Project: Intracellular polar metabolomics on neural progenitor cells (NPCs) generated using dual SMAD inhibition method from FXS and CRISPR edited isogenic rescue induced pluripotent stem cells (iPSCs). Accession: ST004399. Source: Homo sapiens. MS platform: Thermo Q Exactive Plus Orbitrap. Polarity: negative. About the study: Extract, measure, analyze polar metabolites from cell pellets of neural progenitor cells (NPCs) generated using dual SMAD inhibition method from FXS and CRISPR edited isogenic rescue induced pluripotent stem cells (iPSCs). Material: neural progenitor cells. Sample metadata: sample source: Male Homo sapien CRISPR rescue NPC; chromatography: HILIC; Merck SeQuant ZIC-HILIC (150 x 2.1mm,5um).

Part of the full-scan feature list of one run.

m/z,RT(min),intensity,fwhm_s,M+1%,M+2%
155.035,3.41,2.3e5,13,-,-
147.030,3.41,2.2e5,24,-,-
199.073,3.41,1.9e5,19,-,-
98.035,3.41,1.8e5,11,-,-
218.068,3.41,1.3e5,27,-,-
79.029,3.41,1.2e5,13,-,-
170.046,3.41,1.1e5,22,-,-
115.029,3.41,1.1e5,27,-,-
135.038,3.41,1.1e5,13,-,-
215.093,3.41,1.1e5,60,-,-
158.054,3.41,1.0e5,27,-,-
155.045,3.41,9.8e4,34,-,-
215.068,3.41,9.4e4,7,-,-
178.072,3.41,9.2e4,36,-,-
164.065,3.41,8.7e4,17,-,-
160.070,3.41,8.6e4,22,-,-
175.025,3.41,8.3e4,32,-,-
119.043,3.41,8.2e4,17,-,-
229.072,3.41,8.0e4,92,-,-
149.071,3.41,7.9e4,17,-,-
263.105,3.41,7.5e4,4,-,-
282.111,3.41,7.4e4,26,-,-
197.057,3.41,7.3e4,13,-,-
245.115,3.41,7.3e4,6,-,-
238.073,3.41,7.1e4,6,-,-
107.060,3.41,7.1e4,16,-,-
216.052,3.41,7.0e4,13,-,-
141.029,3.41,6.6e4,13,-,-
119.048,3.41,6.6e4,7,-,-
168.041,3.41,6.1e4,10,-,-
123.066,3.44,9.1e4,13,-,-
214.109,3.44,7.2e4,6,-,-
94.982,3.44,6.7e4,6,-,-
132.867,3.46,7.3e4,27,-,-
90.026,3.46,7.2e4,47,-,-
129.038,3.48,1.1e5,62,-,-
84.044,3.48,8.1e4,14,-,-
167.979,3.48,6.8e4,6,-,-
206.046,3.48,6.5e4,7,-,-
114.934,3.48,6.5e4,9,-,-
117.054,3.51,1.2e5,19,-,-
139.039,3.51,8.2e4,58,-,-
179.034,3.53,7.0e4,47,-,-
135.038,3.56,6.3e4,6,-,-
185.111,3.58,1.1e5,267,-,-
165.066,3.58,1.0e5,114,-,-
162.959,3.58,7.4e4,13,-,-
203.001,3.60,3.6e5,13,-,-
154.050,3.60,6.6e4,13,-,-
139.003,3.65,1.2e5,109,-,-
186.041,3.65,6.7e4,7,-,-
87.044,3.68,3.9e5,59,-,-
93.044,3.68,1.9e5,27,-,-
158.054,3.68,8.1e4,20,-,-
220.083,3.68,6.4e4,10,-,-
104.024,3.70,1.5e5,20,-,-
187.073,3.70,9.3e4,10,-,-
174.041,3.70,8.4e4,14,-,-
149.082,3.70,6.7e4,10,-,-
150.055,3.72,2.8e5,16,-,-
272.883,3.72,1.2e5,110,-,-
100.003,3.72,1.0e5,16,-,-
154.061,3.72,6.6e4,7,-,-
239.140,3.75,2.4e5,280,-,-
79.029,3.75,9.5e4,22,-,-
144.019,3.75,8.8e4,14,-,-
149.071,3.75,7.6e4,12,-,-
131.043,3.75,6.6e4,10,-,-
76.987,3.75,6.6e4,6,-,-
96.968,3.75,6.4e4,24,-,-
191.082,3.77,3.1e5,22,-,-
166.050,3.77,1.4e5,33,-,-
170.046,3.77,9.2e4,20,-,-
169.069,3.77,9.2e4,13,-,-
143.070,3.77,8.4e4,66,-,-
119.043,3.77,7.9e4,13,-,-
207.088,3.77,7.4e4,27,-,-
139.974,3.77,6.8e4,13,-,-
80.010,3.77,6.4e4,19,-,-
164.034,3.84,8.9e4,30,-,-
154.086,3.84,8.2e4,53,-,-
149.993,3.84,6.3e4,13,-,-
121.059,3.87,9.2e4,17,-,-
219.088,3.87,8.9e4,17,-,-
138.055,3.87,8.9e4,55,-,-
127.003,3.87,7.8e4,47,-,-
165.018,3.87,7.7e4,16,-,-
106.048,3.87,6.7e4,19,-,-
195.067,3.87,6.7e4,14,-,-
197.092,3.87,6.6e4,6,-,-
206.046,3.87,6.5e4,13,-,-
79.956,3.89,1.4e5,79,-,-
126.055,3.89,1.1e5,218,-,-
155.070,3.89,7.6e4,12,-,-
137.046,3.89,6.9e4,16,-,-
135.970,3.92,3.1e5,293,-,-
326.188,3.92,1.9e5,154,-,-
107.036,3.92,1.9e5,9,-,-
76.003,3.92,1.9e5,4,-,-
115.014,3.92,1.4e5,4,-,-
